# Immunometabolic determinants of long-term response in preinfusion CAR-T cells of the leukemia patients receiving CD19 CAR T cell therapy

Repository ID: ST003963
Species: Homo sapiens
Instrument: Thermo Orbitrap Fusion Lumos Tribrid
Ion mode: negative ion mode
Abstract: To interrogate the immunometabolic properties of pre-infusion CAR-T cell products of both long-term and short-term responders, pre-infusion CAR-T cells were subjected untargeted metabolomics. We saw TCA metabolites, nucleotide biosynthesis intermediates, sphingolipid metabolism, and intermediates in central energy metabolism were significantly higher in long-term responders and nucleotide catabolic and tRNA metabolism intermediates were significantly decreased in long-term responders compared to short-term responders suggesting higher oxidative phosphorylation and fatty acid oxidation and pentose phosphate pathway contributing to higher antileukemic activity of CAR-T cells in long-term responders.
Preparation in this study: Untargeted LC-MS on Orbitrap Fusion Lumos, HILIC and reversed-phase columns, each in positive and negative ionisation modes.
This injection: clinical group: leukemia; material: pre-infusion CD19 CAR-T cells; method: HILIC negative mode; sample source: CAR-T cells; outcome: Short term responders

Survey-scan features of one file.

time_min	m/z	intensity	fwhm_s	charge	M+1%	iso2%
3.94	202.4734	7.3e4	24	-	-	-
3.95	118.9182	4.8e4	47	-	-	-
3.95	177.0205	2.8e4	133	-	-	-
3.96	139.0400	2.5e4	130	-	-	-
3.97	157.0619	2.5e4	111	-	-	-
3.98	201.6865	7.4e4	8	-	-	-
3.99	202.0612	2.0e5	9	-	-	-
3.99	88.0148	2.7e4	5	-	-	-
4.00	291.9885	2.7e5	59	-	-	-
4.00	133.0506	6.1e4	110	-	-	-
4.00	202.0441	4.9e4	8	-	-	-
4.03	135.0312	1.8e5	6	-	-	-
4.03	202.0513	5.7e4	7	-	-	-
4.05	116.9344	8.6e4	12	-	-	-
4.05	85.0065	3.2e4	19	-	-	-
4.07	223.9539	3.5e4	53	-	-	-
4.08	202.0994	1.1e5	16	-	-	-
4.08	202.1119	2.8e4	10	-	-	-
4.10	201.9071	2.7e4	8	-	-	-
4.11	232.9752	8.7e4	79	-	-	-
4.11	224.0929	3.6e4	93	-	-	-
4.12	166.9937	5.7e4	274	-	-	-
4.12	243.9677	2.9e4	47	-	-	-
4.15	239.9700	2.7e4	47	-	-	-
4.16	113.9940	3.8e4	5	-	-	-
4.16	405.8921	3.6e4	36	-	-	-
4.17	432.9536	6.4e4	70	-	-	-
4.17	199.1710	2.8e4	91	-	-	-
4.17	407.8905	2.7e4	33	-	-	-
4.18	197.0818	2.5e4	146	-	-	-
4.19	112.9991	2.6e5	10	-	-	-
4.19	268.9422	2.6e4	68	-	-	-
4.20	242.9664	1.4e5	46	-	-	-
4.20	287.9790	6.6e4	14	-	-	-
4.20	267.9341	4.1e4	50	-	-	-
4.20	146.0248	3.6e4	124	-	-	-
4.20	281.2486	3.1e4	78	-	-	-
4.21	240.9695	2.4e5	50	-	-	-
4.21	201.6862	7.1e4	12	-	-	-
4.21	403.8951	4.0e4	33	-	-	-
4.21	257.1754	2.5e4	23	-	-	-
4.21	236.9711	1.1e5	45	-	-	-
4.21	244.9651	1.0e5	41	-	-	-
4.23	341.9659	1.2e5	28	1	17	-
4.24	202.0580	1.5e5	5	-	-	-
4.24	116.9343	7.5e4	2	-	-	-
4.26	93.0094	2.2e5	24	-	-	-
4.27	234.1582	2.6e4	100	-	-	-
4.28	235.9735	3.0e4	50	-	-	-
4.29	202.4746	7.2e4	14	-	-	-
4.29	241.1805	3.1e4	117	-	-	-
4.30	178.2915	3.5e4	2	-	-	-
4.31	202.0550	7.3e4	5	-	-	-
4.31	273.1343	3.8e4	102	-	-	-
4.31	88.0148	2.4e4	4	-	-	-
4.32	112.9893	7.5e4	19	-	-	-
4.32	201.6832	5.7e4	7	-	-	-
4.32	85.0063	3.4e4	13	-	-	-
4.33	748.5289	4.0e4	10	-	-	-
4.33	259.1186	3.4e4	103	-	-	-
4.33	150.0019	2.9e4	169	-	-	-
4.33	746.5146	2.7e4	6	-	-	-
4.34	143.0714	1.6e5	121	-	-	-
4.34	271.1186	3.2e4	100	-	-	-
4.34	790.5615	2.5e4	8	-	-	-
4.35	144.0454	4.3e4	36	-	-	-
4.36	178.0510	4.9e4	28	-	-	-
4.37	202.4753	6.2e4	8	-	-	-
4.37	722.5142	5.3e4	8	1	43	-
4.37	309.1708	4.2e4	93	-	-	-
4.37	231.9782	3.9e4	45	-	-	-
4.37	178.2921	3.7e4	14	-	-	-
4.39	237.9504	3.5e4	50	-	-	-
4.43	243.0062	4.3e4	93	-	-	-
4.44	115.0400	2.7e5	5	-	-	-
4.44	202.0578	1.2e5	14	-	-	-
4.44	766.5395	3.3e4	8	-	-	-
4.45	201.6859	6.9e4	6	-	-	-
4.45	242.1033	6.2e4	106	-	-	-
4.45	85.0066	2.9e4	6	-	-	-
4.46	121.0295	2.8e5	53	-	-	-
4.46	248.0399	4.3e4	31	-	-	-
4.46	202.1273	2.5e4	9	-	-	-
4.46	142.0202	3.3e4	119	-	-	-
4.47	243.8992	1.5e5	25	-	-	-
4.47	156.9908	5.7e4	87	-	-	-
4.47	201.0259	4.6e4	29	-	-	-
4.47	123.0873	3.5e4	55	-	-	-
4.47	141.9377	2.4e4	29	-	-	-
4.48	125.9000	3.8e4	29	-	-	-
4.50	202.1088	4.5e4	6	-	-	-
4.50	219.9772	4.3e4	21	-	-	-
4.51	742.5394	2.5e4	4	-	-	-
4.52	201.6832	4.8e4	19	-	-	-
4.54	202.4725	4.1e4	7	-	-	-
4.54	85.0066	3.1e4	3	-	-	-
4.55	245.8946	4.8e4	22	-	-	-
4.56	112.9893	6.5e4	4	-	-	-
4.56	201.6857	5.5e4	4	3	51	-
4.56	202.0465	3.6e4	9	-	-	-
4.57	154.0986	6.6e4	63	-	-	-
4.57	225.9265	5.4e4	21	-	-	-
4.57	202.1141	3.0e4	4	-	-	-
4.58	326.1106	2.8e4	20	-	-	-
4.59	243.0621	1.6e5	17	-	-	-
4.59	93.0094	1.5e5	28	-	-	-
4.59	339.9272	4.2e4	32	-	-	-
4.60	202.0580	8.8e4	5	-	-	-
4.62	202.0276	2.7e4	6	-	-	-
4.65	357.0550	2.7e4	13	-	-	-
4.66	306.0578	1.4e5	11	1	12	-
4.66	279.0388	3.3e4	13	-	-	-
4.67	202.4763	2.7e4	5	-	-	-
4.69	197.0431	5.3e4	20	-	-	-
4.69	202.0363	2.5e4	10	-	-	-
4.71	98.0247	2.7e5	11	-	-	-
4.71	112.9992	2.6e5	11	-	-	-
4.73	202.0483	3.4e4	5	-	-	-
4.74	764.5569	2.5e4	4	-	-	-
4.75	761.5824	9.8e4	4	1	37	-
4.78	112.9992	2.8e5	5	-	-	-
4.78	425.1236	6.7e4	46	-	-	-
4.78	202.0544	4.3e4	8	-	-	-
4.81	235.9535	2.1e5	22	-	-	-
4.81	165.0750	6.9e4	17	-	-	-
4.82	202.0581	8.0e4	10	-	-	-
4.82	202.0512	3.5e4	2	-	-	-
4.83	278.0004	5.5e4	20	-	-	-
4.83	500.2784	3.9e4	13	-	-	-
4.83	286.9507	2.7e4	18	-	-	-
4.84	193.0700	2.3e5	17	1	9	-
4.84	313.9310	1.0e5	18	-	-	-
4.84	302.0548	5.1e4	33	-	-	-
4.84	202.0451	3.8e4	8	-	-	-
4.85	272.8831	7.2e4	18	-	-	-
4.88	248.0799	4.0e4	6	-	-	-
4.88	497.1671	3.0e4	6	-	-	-
4.89	582.3783	6.4e4	3	-	-	-
4.90	125.8999	2.6e4	16	-	-	-
4.91	100.0040	1.6e5	11	-	-	-
4.92	202.4712	2.8e4	5	-	-	-
4.92	554.3466	1.0e5	3	1	30	-
4.92	480.3094	5.2e4	12	1	26	-
4.92	557.3209	2.5e4	3	-	-	-
4.96	245.0930	1.5e5	4	1	15	-
4.97	112.9992	2.8e5	10	-	-	-
4.97	403.8951	2.6e4	12	-	-	-
4.98	87.0087	2.6e5	9	1	7	-
4.99	201.6859	4.7e4	19	-	-	-
5.00	111.0200	2.5e5	33	-	-	-
5.00	398.1236	4.8e4	27	-	-	-
5.00	202.0544	4.4e4	5	-	-	-
5.01	202.0897	2.3e5	11	-	-	-
5.01	112.9992	2.8e5	3	-	-	-
5.04	335.9020	3.0e4	24	-	-	-
5.05	336.8985	1.1e5	30	-	-	-
5.06	258.9575	4.1e4	14	-	-	-
5.06	316.9816	4.0e4	11	-	-	-
5.07	258.9209	4.6e4	21	-	-	-
5.07	270.9258	2.7e4	9	-	-	-
5.08	154.9474	1.6e5	16	-	-	-
5.08	243.8992	9.4e4	11	-	-	-
5.08	293.8910	4.2e4	10	-	-	-
5.08	337.8983	3.0e4	20	-	-	-
5.09	195.8554	2.0e5	10	-	-	-
5.09	199.8504	1.2e5	9	1	13	43
5.09	300.9680	6.6e4	20	-	-	-
5.09	178.9837	3.0e4	19	-	-	-
5.09	202.8095	2.8e4	31	-	-	-
5.09	218.0064	2.7e4	31	-	-	-
5.10	197.8526	2.5e5	10	-	-	-
5.10	173.9575	6.2e4	20	-	-	-
5.10	254.9609	5.6e4	11	-	-	-
5.10	174.9545	4.8e4	17	-	-	-
5.10	280.9973	4.7e4	11	-	-	-
5.10	374.8947	3.1e4	9	-	-	-
5.10	338.9641	2.8e4	10	-	-	-
5.10	288.8986	2.8e4	21	-	-	-
5.10	198.9910	2.6e4	12	-	-	-
5.11	292.8913	1.9e5	11	-	-	-
5.11	314.9282	7.1e4	15	-	-	-
5.11	257.9605	4.7e4	10	-	-	-
5.11	245.8947	3.8e4	10	-	-	-
5.11	276.0658	2.7e4	9	-	-	-
5.11	310.9020	1.1e5	11	-	-	-
5.11	233.9241	9.2e4	14	-	-	-
5.11	334.9384	7.7e4	11	-	-	-
5.11	292.9457	7.5e4	11	-	-	-
5.11	234.9213	7.1e4	14	-	-	-
5.11	236.9528	6.4e4	9	-	-	-
5.11	221.0306	6.0e4	18	-	-	-
5.11	276.9315	5.6e4	21	-	-	-
5.11	370.8686	4.3e4	11	-	-	-
5.12	214.8796	7.3e4	7	-	-	-
5.12	201.6827	4.1e4	16	-	-	-
5.13	166.1324	1.6e5	7	-	-	-
5.13	187.8611	1.4e5	4	-	-	-
5.13	189.8580	8.1e4	4	-	-	-
5.13	216.8802	7.0e4	4	-	-	-
5.13	225.9265	4.8e4	10	-	-	-
